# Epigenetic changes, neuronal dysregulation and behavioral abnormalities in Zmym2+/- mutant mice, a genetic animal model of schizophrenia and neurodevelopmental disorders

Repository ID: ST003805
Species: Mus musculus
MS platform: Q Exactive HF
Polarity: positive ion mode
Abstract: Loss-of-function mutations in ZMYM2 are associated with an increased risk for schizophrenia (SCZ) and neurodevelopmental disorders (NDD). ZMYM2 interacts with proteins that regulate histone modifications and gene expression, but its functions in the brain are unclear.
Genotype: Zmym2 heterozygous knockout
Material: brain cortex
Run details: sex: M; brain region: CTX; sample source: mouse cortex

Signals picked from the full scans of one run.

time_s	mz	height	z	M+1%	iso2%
408	81.729	1.8e6	-	-	-
408	81.841	4.5e5	-	-	-
409	735.541	5.1e5	-	-	-
409	719.578	3.7e5	-	-	-
409	81.729	2.8e6	-	-	-
409	183.641	1.7e6	2	12	-
409	183.891	7.8e5	-	-	-
409	81.840	6.9e5	-	-	-
409	400.342	1.4e6	1	28	-
409	183.643	1.3e6	2	11	-
409	735.611	6.6e5	1	25	-
409	735.603	4.7e5	1	35	-
410	101.071	2.0e6	-	-	-
410	183.640	1.7e6	2	12	-
410	174.137	1.3e6	-	-	-
410	183.894	5.3e5	-	-	-
410	720.554	3.1e6	1	46	10
410	120.081	1.2e6	-	-	-
410	84.509	1.2e6	-	-	-
410	720.590	3.1e6	1	47	12
410	718.574	7.7e5	-	-	-
410	748.620	3.0e5	-	-	-
410	705.525	2.3e5	-	-	-
410	173.130	1.0e6	-	-	-
410	745.559	3.6e5	2	77	-
410	398.326	2.6e5	1	32	-
411	128.131	1.9e6	-	-	-
411	78.503	6.1e5	-	-	-
411	78.503	4.1e5	-	-	-
411	704.522	4.8e5	-	-	-
411	78.614	2.8e5	-	-	-
411	198.185	1.2e6	-	-	-
411	116.107	1.1e6	-	-	-
411	692.558	5.4e5	1	41	13
411	100.076	1.3e6	-	-	-
411	709.547	4.5e5	-	-	-
411	90.091	3.5e5	-	-	-
411	103.054	2.3e5	-	-	-
412	173.130	3.0e6	1	6	4
412	125.091	8.5e5	-	-	-
412	97.076	2.4e5	-	-	-
412	319.166	2.5e5	-	-	-
412	757.052	3.4e5	-	-	-
413	175.140	3.1e6	1	5	-
413	728.520	7.3e5	1	39	12
413	754.534	4.1e5	1	70	-
413	769.558	3.6e5	2	98	-
413	121.084	3.4e5	-	-	-
413	742.535	2.6e5	2	72	-
413	173.130	3.1e6	1	7	-
413	127.125	8.6e5	-	-	-
413	762.597	1.2e6	-	-	-
413	165.114	4.6e5	-	-	-
413	678.506	4.5e5	-	-	-
413	88.076	3.0e5	-	-	-
414	331.259	1.7e6	1	19	-
414	230.140	3.6e5	1	16	-
414	144.982	4.4e5	1	7	-
414	126.022	4.9e5	-	-	-
414	87.055	3.1e5	-	-	-
414	218.100	2.4e5	1	17	-
415	146.165	1.0e6	-	-	-
415	196.170	7.6e5	-	-	-
415	83.060	3.9e5	-	-	-
415	97.076	3.4e5	1	8	-
415	100.076	1.7e6	1	6	-
415	198.185	1.4e6	-	-	-
415	114.066	1.3e6	-	-	-
415	136.048	2.7e5	-	-	-
415	182.081	2.0e6	-	-	-
415	118.086	3.0e5	-	-	-
415	125.084	2.3e5	-	-	-
416	372.311	1.5e6	1	21	3
416	146.980	2.4e5	-	-	-
416	123.056	2.4e5	-	-	-
416	116.107	2.1e6	-	-	-
416	114.066	1.3e6	-	-	-
416	144.982	5.5e5	-	-	-
416	186.124	3.4e5	-	-	-
416	165.055	5.4e5	1	10	-
416	126.022	4.7e5	-	-	-
416	132.102	2.8e5	-	-	-
417	288.289	9.3e5	-	-	-
417	136.076	3.6e5	1	10	-
417	406.132	2.6e5	-	-	-
417	125.084	2.6e5	1	9	-
418	87.055	3.6e5	-	-	-
418	226.045	2.7e5	-	-	-
418	144.982	5.7e5	-	-	-
418	116.107	2.0e6	-	-	-
418	166.086	7.6e5	-	-	-
418	316.321	3.2e5	-	-	-
419	146.165	1.7e6	1	8	-
419	111.092	2.4e5	-	-	-
419	100.076	1.6e6	-	-	-
419	146.980	2.6e5	1	5	-
419	186.124	4.0e5	-	-	-
420	87.055	4.5e5	-	-	-
420	148.060	2.9e5	-	-	-
420	166.087	3.7e5	-	-	-
421	125.071	2.8e5	-	-	-
421	74.096	2.2e6	-	-	-
421	198.185	1.3e6	-	-	-
421	148.060	5.7e5	-	-	-
421	186.124	4.1e5	-	-	-
421	100.076	1.7e6	-	-	-
421	158.154	1.1e6	-	-	-
422	74.096	2.5e6	-	-	-
422	83.060	3.4e5	-	-	-
422	138.128	4.0e5	-	-	-
422	132.102	2.4e5	-	-	-
422	144.982	4.9e5	-	-	-
423	305.098	1.7e6	1	13	2
423	100.076	1.7e6	-	-	-
423	158.154	1.6e6	1	9	-
423	74.096	3.1e6	1	5	-
423	125.071	2.6e5	-	-	-
423	137.046	7.7e5	1	6	-
423	146.165	1.6e6	-	-	-
423	100.076	1.6e6	-	-	-
423	148.060	6.4e5	-	-	-
423	327.080	4.4e5	-	-	-
424	288.289	7.9e5	-	-	-
424	144.982	5.0e5	-	-	-
424	186.124	4.4e5	-	-	-
424	102.074	3.4e5	-	-	-
424	317.243	3.1e5	-	-	-
424	123.056	2.4e5	-	-	-
424	132.102	1.6e6	-	-	-
424	196.170	8.0e5	-	-	-
424	114.066	1.4e6	1	5	-
424	174.137	3.1e5	-	-	-
425	126.022	8.0e5	-	-	-
425	189.087	4.3e5	-	-	-
425	159.028	3.0e5	-	-	-
425	86.096	1.1e6	-	-	-
425	144.982	4.7e5	-	-	-
426	116.107	5.5e5	-	-	-
426	90.091	1.7e6	1	5	-
426	176.066	4.0e5	-	-	-
426	87.055	4.6e5	1	5	-
427	86.096	3.1e6	-	-	-
427	189.087	5.8e5	-	-	-
427	211.069	2.4e5	-	-	-
427	288.290	7.9e5	-	-	-
427	90.091	1.8e6	1	5	-
427	86.096	3.5e6	1	6	-
427	176.066	5.3e5	1	7	-
427	116.107	4.9e5	-	-	-
427	87.055	4.8e5	1	4	-
428	102.128	4.1e5	-	-	-
428	186.124	4.4e5	-	-	-
429	144.982	4.3e5	-	-	-
429	83.060	3.4e5	-	-	-
429	146.165	1.4e6	-	-	-
429	137.046	6.7e5	-	-	-
429	133.032	3.6e5	-	-	-
429	159.028	3.0e5	-	-	-
429	125.071	2.5e5	-	-	-
430	125.091	3.5e5	-	-	-
430	158.027	3.4e5	-	-	-
430	100.076	1.6e6	-	-	-
430	186.124	4.5e5	-	-	-
430	196.170	7.6e5	-	-	-
430	759.637	4.7e5	-	-	-
431	133.032	9.5e5	-	-	-
431	192.160	6.5e5	1	11	-
431	194.022	4.1e5	1	6	6
431	87.055	3.7e5	-	-	-
432	133.032	1.1e6	-	-	-
432	104.053	4.5e5	1	6	-
432	100.076	1.6e6	-	-	-
432	192.160	6.2e5	1	11	-
432	196.170	7.3e5	-	-	-
432	116.107	3.3e5	-	-	-
432	760.639	2.4e5	1	28	-
432	151.062	3.9e5	-	-	-
433	198.185	1.2e6	-	-	-
434	75.100	4.3e5	-	-	-
435	184.073	8.6e5	1	5	-
435	367.150	2.5e5	1	28	-
435	81.288	9.0e5	-	-	-
435	102.128	6.1e5	-	-	-
435	86.096	2.8e6	1	5	-
435	81.288	9.8e5	-	-	-
435	81.399	4.3e5	-	-	-
435	769.561	3.0e5	-	-	-
435	182.899	2.6e5	-	-	-
436	184.074	7.1e5	1	6	-
436	81.289	5.3e5	-	-	-
436	754.088	3.6e5	-	-	-
436	81.400	2.4e5	-	-	-
436	81.064	2.3e5	-	-	-
436	124.087	2.8e6	-	-	-
436	751.571	9.8e5	1	60	-
436	196.170	7.2e5	-	-	-
436	102.128	6.6e5	-	-	-
436	86.096	2.3e6	-	-	-
436	81.288	7.4e5	-	-	-
437	102.128	7.8e5	-	-	-
437	114.066	6.7e5	-	-	-
437	144.982	3.5e5	-	-	-
437	124.087	2.8e6	-	-	-
437	100.076	1.5e6	-	-	-
437	198.185	1.2e6	-	-	-
438	101.071	1.1e6	-	-	-
438	143.154	2.5e5	-	-	-
439	132.102	2.3e6	-	-	-
439	295.166	3.0e5	-	-	-
439	318.167	2.6e5	-	-	-
439	124.087	2.9e6	-	-	-
439	198.185	1.2e6	-	-	-
439	101.071	1.1e6	-	-	-
439	725.557	3.2e5	1	43	10
439	143.154	2.8e5	-	-	-
440	703.574	1.9e6	1	43	10
440	100.076	1.5e6	-	-	-
440	146.165	1.2e6	-	-	-
440	102.128	1.0e6	-	-	-
440	114.066	7.3e5	-	-	-
440	186.124	4.5e5	-	-	-
440	144.982	3.8e5	-	-	-
440	116.107	2.7e5	-	-	-
440	226.952	4.4e5	-	-	-
441	146.165	1.2e6	-	-	-
441	170.129	3.8e5	-	-	-
441	104.107	3.4e5	-	-	-
441	102.128	1.0e6	-	-	-
441	101.071	1.0e6	-	-	-
441	226.952	5.0e5	-	-	-
441	165.114	3.4e5	-	-	-
442	192.160	2.7e5	1	10	-
442	100.112	2.5e5	-	-	-
442	186.124	4.7e5	-	-	-
442	116.107	2.5e5	-	-	-
442	86.096	2.4e5	-	-	-
442	146.165	1.2e6	-	-	-
442	101.071	1.0e6	-	-	-
442	132.102	6.8e5	-	-	-
442	143.154	3.0e5	-	-	-
442	125.071	2.3e5	1	8	-
443	124.087	2.7e6	-	-	-
443	100.076	1.5e6	-	-	-
443	146.093	1.5e6	-	-	-
443	226.952	6.8e5	-	-	-
443	100.076	1.4e6	-	-	-
444	101.071	9.6e5	-	-	-
444	196.170	7.3e5	-	-	-
444	258.108	3.8e5	-	-	-
444	86.096	2.4e5	-	-	-
444	90.977	1.3e6	-	-	-
444	143.154	3.1e5	-	-	-
444	146.093	3.3e6	-	-	-
444	100.076	1.5e6	-	-	-
445	158.964	1.6e6	-	-	-
445	143.154	3.1e5	-	-	-
445	232.116	4.2e5	1	10	-
446	102.128	1.4e6	-	-	-
446	702.863	2.7e5	1	10	-
447	100.076	1.4e6	-	-	-
447	634.876	3.2e5	1	11	-
447	158.027	2.7e5	-	-	-
447	362.926	2.2e6	1	6	3
447	430.914	1.7e6	1	7	3
447	294.939	1.6e6	1	4	1
447	498.901	7.7e5	1	9	3
447	566.889	4.8e5	-	-	-
447	756.550	3.1e5	1	51	6
448	124.087	2.2e6	-	-	-
448	146.165	8.0e5	-	-	-
448	214.969	3.3e5	-	-	-
448	143.154	3.4e5	-	-	-
448	124.087	2.3e6	-	-	-
448	100.076	1.6e6	-	-	-
449	100.112	2.5e5	-	-	-
449	144.982	4.1e5	-	-	-
449	112.112	2.7e5	1	10	-
449	158.027	3.0e5	-	-	-
450	102.128	1.8e6	-	-	-
450	100.076	1.6e6	-	-	-
450	144.982	4.4e5	-	-	-
450	104.107	4.1e5	-	-	-
450	198.185	1.2e6	-	-	-
450	143.154	3.2e5	-	-	-
450	143.154	3.6e5	-	-	-
451	118.087	7.6e5	-	-	-
451	196.170	7.3e5	-	-	-
451	100.112	2.5e5	-	-	-
451	144.982	4.6e5	-	-	-
451	158.027	2.9e5	-	-	-
452	170.129	6.3e5	1	9	-
452	118.086	2.5e6	-	-	-
452	126.137	1.1e6	-	-	-
452	102.128	2.6e6	-	-	-
452	88.076	2.6e5	1	5	-
452	75.100	5.2e5	-	-	-
453	80.131	9.7e5	-	-	-
453	72.081	9.1e5	-	-	-
453	298.025	3.3e5	1	9	-
453	124.087	2.1e6	-	-	-
453	170.100	7.2e5	-	-	-
453	306.075	2.8e5	1	10	-
454	80.131	2.7e6	-	-	-
454	162.050	7.9e5	1	6	-
454	124.087	2.1e6	-	-	-
454	100.076	1.5e6	-	-	-
454	72.081	1.6e6	1	4	-
455	119.090	4.7e5	1	8	-
455	171.186	2.4e5	-	-	-
455	170.100	1.1e6	1	5	-
455	170.129	6.5e5	-	-	-
455	202.180	3.1e5	1	15	-
455	756.551	2.9e5	1	48	-
455	783.570	2.8e5	-	-	-
455	83.060	2.6e5	-	-	-
455	102.128	3.5e6	1	7	-
455	124.087	2.2e6	-	-	-
455	100.076	1.7e6	-	-	-
455	125.131	4.7e5	-	-	-
455	100.112	2.7e5	-	-	-
455	196.170	8.0e5	-	-	-
456	102.128	3.5e6	1	7	-
456	124.087	2.1e6	-	-	-
456	141.066	2.9e5	1	8	-
457	198.185	1.3e6	-	-	-
457	101.071	6.4e5	-	-	-
457	158.027	3.3e5	-	-	-
457	144.982	4.5e5	-	-	-
457	148.097	3.9e5	1	6	-
457	104.107	3.1e5	-	-	-
458	165.114	5.1e5	1	9	-
458	225.135	3.2e5	1	13	-
458	83.060	2.9e5	-	-	-
458	288.290	6.7e5	-	-	-
458	143.154	3.4e5	-	-	-
458	162.076	9.0e5	1	6	-
459	144.982	4.7e5	-	-	-
459	125.071	2.6e5	-	-	-
459	124.087	2.0e6	-	-	-
459	143.154	3.0e5	-	-	-
459	132.102	3.6e5	-	-	-
459	106.086	3.5e5	-	-	-
459	171.186	2.9e5	-	-	-
460	86.060	2.9e6	1	13	-
460	137.046	4.1e5	-	-	-
460	349.054	9.0e5	1	12	2
460	300.107	4.3e5	1	14	-
461	100.076	1.7e6	-	-	-
461	568.340	1.6e6	1	34	-
461	590.322	4.7e5	1	31	7
461	114.066	1.1e6	1	5	-
461	130.050	6.2e5	-	-	-
461	566.322	4.6e5	1	38	-
462	278.124	5.4e5	1	16	-
462	100.076	1.7e6	-	-	-
462	192.024	3.8e5	-	-	-
462	178.144	3.5e5	-	-	-
462	105.068	7.7e5	-	-	-
462	80.050	2.7e5	-	-	-
463	522.356	3.3e6	1	31	4
463	102.128	1.9e6	-	-	-
463	84.044	1.8e6	-	-	-
463	102.055	1.5e6	-	-	-
463	207.998	1.1e6	-	-	-
463	606.296	7.2e5	1	29	-
463	118.123	4.8e5	1	11	-
463	550.387	4.0e5	1	30	-
463	88.076	2.5e5	-	-	-
463	122.925	1.8e6	-	-	-
463	179.982	9.2e5	-	-	-
463	164.009	3.5e5	-	-	-
463	772.525	5.1e5	1	60	12
463	152.022	2.5e5	-	-	-
464	582.296	3.5e6	1	28	6
464	225.970	2.0e6	-	-	-
464	174.896	1.3e6	-	-	-
464	798.541	5.5e5	1	51	-
464	666.257	4.1e5	1	25	-
464	588.343	4.0e5	1	47	-
464	387.010	2.5e5	-	-	-
464	124.923	1.6e6	-	-	-
464	120.066	1.2e6	-	-	-
464	84.044	3.5e6	1	4	-
464	102.055	2.5e6	-	-	-
464	124.087	1.4e6	-	-	-
464	245.954	8.6e5	-	-	-
464	644.272	5.9e5	1	30	-
464	393.007	2.3e5	-	-	-
464	149.064	3.5e6	1	14	-
464	195.977	1.3e6	1	7	-
464	631.946	2.7e5	-	-	-
465	408.981	2.2e6	1	12	21
465	131.053	4.2e5	1	13	-
465	371.025	2.6e5	-	-	-
465	174.896	3.0e6	-	-	-
465	446.937	2.1e6	1	10	30
465	124.087	1.3e6	-	-	-
465	484.893	1.1e6	1	11	43
465	263.944	6.7e5	1	9	21
465	347.905	5.6e5	-	-	-
